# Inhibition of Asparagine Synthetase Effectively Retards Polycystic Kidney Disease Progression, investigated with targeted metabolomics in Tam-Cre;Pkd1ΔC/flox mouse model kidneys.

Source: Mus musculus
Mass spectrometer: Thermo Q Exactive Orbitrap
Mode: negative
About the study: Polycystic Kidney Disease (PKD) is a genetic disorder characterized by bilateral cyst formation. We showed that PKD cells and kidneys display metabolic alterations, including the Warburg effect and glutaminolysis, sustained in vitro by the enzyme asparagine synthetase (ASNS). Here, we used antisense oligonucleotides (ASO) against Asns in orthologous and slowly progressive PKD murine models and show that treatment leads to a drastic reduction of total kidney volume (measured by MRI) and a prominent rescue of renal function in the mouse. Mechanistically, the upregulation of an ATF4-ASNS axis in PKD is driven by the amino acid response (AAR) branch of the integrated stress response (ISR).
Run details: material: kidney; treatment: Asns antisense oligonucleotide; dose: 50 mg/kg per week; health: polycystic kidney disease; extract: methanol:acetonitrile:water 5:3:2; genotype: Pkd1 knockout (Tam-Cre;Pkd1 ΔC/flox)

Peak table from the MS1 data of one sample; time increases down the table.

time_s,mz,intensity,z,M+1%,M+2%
230,564.331,1.2e5,1,23,-
230,588.331,1.2e5,1,38,-
230,552.331,9.2e4,1,30,-
230,604.326,6.2e4,1,42,-
230,147.947,6.0e4,-,-,-
230,580.326,6.0e4,-,-,-
230,761.546,5.8e4,1,53,-
230,126.965,6.2e5,-,-,-
230,238.870,1.4e5,-,-,-
230,608.357,1.4e5,-,-,-
231,271.228,5.9e4,-,-,-
231,185.155,6.8e4,-,-,-
231,763.561,6.8e4,-,-,-
231,339.003,1.2e5,1,27,-
231,237.871,1.2e5,-,-,-
231,242.873,7.1e4,-,-,-
231,269.212,8.6e4,-,-,-
232,192.911,3.3e5,-,-,-
232,106.041,2.4e5,-,-,-
232,118.927,2.0e5,-,-,-
232,176.895,9.0e4,-,-,-
233,96.970,2.4e5,-,-,-
233,199.170,1.1e5,1,19,-
233,196.895,6.8e4,-,-,-
233,192.911,2.7e5,-,-,-
234,272.883,6.4e5,-,-,-
234,273.883,1.5e5,1,10,-
234,299.044,6.0e4,-,-,-
234,594.341,5.9e4,1,32,-
235,136.892,7.2e5,-,-,-
235,217.854,6.3e5,-,-,-
235,83.025,2.2e5,-,-,-
235,126.965,5.8e5,-,-,-
235,80.917,4.7e5,-,-,-
235,83.025,2.3e5,-,-,-
236,89.024,2.1e5,-,-,-
236,94.981,5.6e5,1,2,-
237,78.919,4.8e5,-,-,-
237,292.837,3.4e5,-,-,-
237,214.859,2.8e5,-,-,-
237,162.893,1.8e5,-,-,-
237,372.808,1.8e5,1,34,-
237,234.820,8.1e4,-,-,-
238,126.965,6.1e5,-,-,-
238,191.020,1.7e5,-,-,-
238,338.795,2.1e5,-,-,-
238,218.852,1.5e5,-,-,-
239,118.927,1.7e5,-,-,-
239,161.100,1.1e5,-,-,-
239,256.846,3.5e5,-,-,-
239,340.796,2.5e5,-,-,-
239,162.893,2.3e5,-,-,-
239,339.796,1.2e5,-,-,-
239,336.796,1.0e5,-,-,-
239,136.892,3.7e5,-,-,-
239,126.965,5.8e5,-,-,-
240,317.779,1.7e5,-,-,-
240,337.797,1.6e5,1,8,-
240,342.798,9.5e4,-,-,-
240,314.785,8.5e4,1,23,-
240,394.756,6.3e4,1,39,-
241,94.981,5.3e5,-,-,-
241,316.779,4.4e5,-,-,-
241,136.892,3.6e5,-,-,-
241,162.893,2.2e5,-,-,-
241,257.846,8.3e4,-,-,-
241,109.041,8.0e4,-,-,-
242,221.121,3.3e5,-,-,-
242,338.761,6.4e4,-,-,-
242,334.797,1.5e5,1,18,-
243,162.893,2.3e5,-,-,-
243,89.024,1.9e5,-,-,-
243,121.030,7.7e4,-,-,-
243,117.929,5.7e5,-,-,-
244,89.024,1.7e5,-,-,-
245,126.965,5.4e5,-,-,-
246,126.965,5.8e5,-,-,-
247,141.017,6.9e5,-,-,-
247,109.041,1.6e5,-,-,-
247,98.025,1.3e5,-,-,-
248,260.906,6.5e4,-,-,-
248,114.934,2.0e5,-,-,-
248,162.960,8.5e4,-,-,-
248,352.945,8.1e4,-,-,-
249,181.009,1.5e5,-,-,-
249,270.942,1.1e5,-,-,-
249,310.935,9.5e4,-,-,-
249,286.974,8.7e4,-,-,-
249,228.932,7.7e4,-,-,-
249,376.907,6.7e4,-,-,-
249,127.001,5.3e5,1,3,-
249,204.971,2.0e5,1,4,-
249,99.006,3.7e5,-,-,-
249,246.981,1.1e5,-,-,-
249,121.030,8.3e4,-,-,-
249,100.986,1.0e5,-,-,-
249,176.984,9.0e4,-,-,-
250,117.929,4.3e5,-,-,-
250,156.895,1.1e5,-,-,-
250,121.030,7.7e4,-,-,-
251,68.014,1.7e5,-,-,-
251,106.041,4.0e5,-,-,-
251,109.041,2.0e5,-,-,-
251,114.934,1.8e5,-,-,-
251,97.041,1.5e5,-,-,-
253,109.041,2.0e5,-,-,-
253,68.014,1.9e5,-,-,-
253,95.025,9.5e4,-,-,-
253,156.895,1.1e5,-,-,-
254,162.893,1.9e5,-,-,-
254,89.024,1.7e5,-,-,-
255,117.929,4.0e5,-,-,-
255,109.041,2.3e5,-,-,-
255,121.030,7.7e4,-,-,-
255,114.934,1.7e5,-,-,-
256,91.030,1.1e5,-,-,-
257,117.929,3.7e5,-,-,-
257,109.041,2.2e5,-,-,-
257,95.025,1.1e5,-,-,-
257,121.030,7.5e4,-,-,-
258,80.917,4.5e5,-,-,-
258,121.030,7.9e4,-,-,-
258,126.965,5.3e5,-,-,-
259,109.041,2.2e5,-,-,-
259,114.934,1.7e5,-,-,-
260,98.025,2.4e5,-,-,-
260,122.036,6.6e4,-,-,-
261,114.934,1.6e5,-,-,-
261,68.014,2.9e5,-,-,-
261,75.009,1.7e5,-,-,-
261,121.030,8.0e4,-,-,-
262,80.917,4.4e5,-,-,-
262,114.934,1.6e5,-,-,-
263,121.030,8.2e4,-,-,-
263,195.906,3.1e5,-,-,-
264,126.965,5.2e5,-,-,-
264,132.923,1.3e5,-,-,-
264,109.041,2.3e5,-,-,-
264,97.041,2.2e5,-,-,-
264,92.025,1.3e5,-,-,-
264,91.030,1.1e5,-,-,-
264,124.052,9.0e4,-,-,-
264,107.025,7.0e4,-,-,-
264,122.036,6.4e4,-,-,-
265,109.041,1.9e5,-,-,-
265,99.006,1.4e5,-,-,-
266,114.934,1.5e5,-,-,-
266,99.006,1.5e5,-,-,-
267,107.025,5.9e4,-,-,-
267,117.929,3.2e5,-,-,-
267,74.025,3.0e5,-,-,-
267,127.001,2.5e5,-,-,-
267,89.024,1.8e5,-,-,-
268,86.025,1.6e5,-,-,-
268,121.030,8.4e4,-,-,-
268,221.121,8.2e4,-,-,-
268,99.020,1.5e5,-,-,-
268,126.965,5.1e5,-,-,-
269,117.929,3.3e5,-,-,-
269,109.041,1.8e5,-,-,-
269,114.934,1.4e5,-,-,-
269,121.030,7.9e4,-,-,-
270,74.025,3.0e5,-,-,-
270,109.041,1.8e5,-,-,-
270,99.006,1.4e5,-,-,-
270,97.041,2.1e5,-,-,-
270,132.923,1.3e5,-,-,-
270,126.965,5.0e5,-,-,-
270,155.002,2.6e5,-,-,-
270,99.020,1.6e5,-,-,-
270,95.025,1.1e5,-,-,-
271,107.025,6.7e4,-,-,-
271,117.929,3.3e5,-,-,-
271,121.030,8.4e4,-,-,-
271,75.009,2.8e5,1,3,-
271,109.041,1.9e5,-,-,-
272,126.965,5.1e5,-,-,-
272,74.025,3.2e5,-,-,-
272,155.002,2.6e5,-,-,-
272,114.934,1.5e5,-,-,-
272,85.004,1.3e5,-,-,-
272,141.017,6.7e5,-,-,-
272,99.020,1.7e5,-,-,-
273,127.001,2.6e5,-,-,-
273,109.041,1.6e5,-,-,-
273,113.036,1.5e5,-,-,-
273,121.030,8.0e4,-,-,-
274,117.929,3.3e5,-,-,-
274,97.041,2.3e5,-,-,-
274,80.917,4.4e5,-,-,-
274,115.051,3.1e5,-,-,-
275,114.934,1.5e5,-,-,-
275,85.004,1.3e5,-,-,-
275,74.025,3.1e5,-,-,-
275,127.001,2.3e5,-,-,-
276,121.030,9.4e4,-,-,-
276,117.929,3.1e5,-,-,-
277,80.917,4.4e5,-,-,-
277,75.009,3.3e5,1,3,-
277,109.041,1.7e5,-,-,-
277,122.036,5.8e4,-,-,-
277,132.923,1.2e5,-,-,-
277,126.965,5.4e5,-,-,-
277,74.025,3.3e5,-,-,-
277,115.051,3.0e5,-,-,-
278,98.025,3.3e5,-,-,-
278,127.001,2.4e5,-,-,-
278,97.041,2.2e5,-,-,-
278,113.036,1.6e5,-,-,-
278,132.923,1.5e5,-,-,-
278,155.002,2.5e5,-,-,-
279,126.965,5.4e5,-,-,-
279,115.051,3.2e5,-,-,-
279,86.025,2.0e5,-,-,-
279,89.024,1.8e5,-,-,-
279,109.041,1.6e5,-,-,-
279,99.020,1.5e5,-,-,-
279,85.004,1.4e5,-,-,-
280,97.041,2.1e5,-,-,-
280,89.024,1.6e5,1,6,-
280,74.025,3.2e5,-,-,-
280,99.020,1.6e5,-,-,-
281,126.965,5.4e5,-,-,-
281,80.917,4.4e5,-,-,-
281,75.009,3.2e5,-,-,-
281,147.959,1.0e5,-,-,-
281,85.004,1.6e5,-,-,-
282,126.965,5.2e5,-,-,-
282,99.020,1.5e5,-,-,-
282,109.041,1.5e5,-,-,-
283,75.009,3.1e5,-,-,-
283,132.923,1.2e5,-,-,-
284,74.025,3.4e5,-,-,-
284,132.923,1.4e5,-,-,-
284,127.001,2.3e5,-,-,-
284,89.024,1.8e5,-,-,-
284,80.917,4.6e5,-,-,-
284,121.030,9.3e4,-,-,-
285,126.965,5.3e5,-,-,-
285,132.923,1.4e5,-,-,-
285,72.009,1.6e5,-,-,-
285,97.041,2.1e5,-,-,-
285,93.021,1.0e5,-,-,-
286,85.004,1.5e5,-,-,-
286,115.051,3.4e5,-,-,-
286,98.025,3.1e5,-,-,-
286,117.929,2.9e5,-,-,-
287,109.041,1.5e5,-,-,-
287,114.934,1.3e5,-,-,-
287,74.025,3.3e5,-,-,-
287,147.959,1.0e5,-,-,-
287,89.024,1.7e5,-,-,-
287,113.036,1.6e5,-,-,-
287,98.025,3.0e5,-,-,-
287,155.002,2.1e5,-,-,-
287,99.020,1.6e5,-,-,-
288,114.934,1.4e5,-,-,-
288,103.004,1.1e5,-,-,-
288,117.929,2.8e5,-,-,-
288,80.917,4.5e5,-,-,-
288,121.030,9.3e4,-,-,-
289,120.032,1.4e5,-,-,-
289,72.009,1.7e5,-,-,-
289,147.959,9.3e4,-,-,-
289,126.965,5.3e5,-,-,-
289,132.923,1.3e5,-,-,-
289,129.056,7.5e4,-,-,-
290,74.025,3.3e5,-,-,-
290,117.929,2.9e5,-,-,-
290,86.025,1.9e5,-,-,-
290,121.030,9.2e4,-,-,-
291,132.923,1.5e5,-,-,-
291,115.051,3.1e5,-,-,-
291,120.032,1.3e5,-,-,-
292,99.020,1.7e5,-,-,-
292,115.051,3.4e5,-,-,-
292,74.025,3.3e5,-,-,-
292,117.929,2.7e5,-,-,-
292,120.032,1.4e5,-,-,-
292,121.030,9.2e4,-,-,-
292,69.009,1.3e5,-,-,-
293,115.051,3.3e5,-,-,-
293,85.004,1.5e5,-,-,-
293,126.965,5.1e5,-,-,-
293,97.041,2.2e5,-,-,-
293,132.923,1.5e5,-,-,-
294,75.009,3.8e5,-,-,-
294,99.020,1.6e5,-,-,-
294,120.032,1.3e5,-,-,-
294,109.041,1.4e5,-,-,-
294,114.934,1.2e5,-,-,-
295,97.041,2.0e5,-,-,-
295,115.040,1.0e5,-,-,-
295,74.025,3.5e5,-,-,-
295,141.017,5.3e5,-,-,-
295,115.051,3.6e5,-,-,-
295,97.041,2.1e5,-,-,-
296,117.929,2.7e5,-,-,-
297,121.030,8.7e4,-,-,-
297,74.025,3.5e5,-,-,-
297,114.934,1.2e5,-,-,-
297,75.009,3.5e5,-,-,-
297,113.036,1.7e5,-,-,-
297,85.004,1.5e5,-,-,-
297,132.923,1.6e5,-,-,-
298,114.934,1.2e5,-,-,-
299,115.051,3.3e5,-,-,-
299,117.929,2.7e5,-,-,-
299,127.001,2.3e5,-,-,-
299,126.965,5.0e5,-,-,-
299,98.025,3.2e5,-,-,-
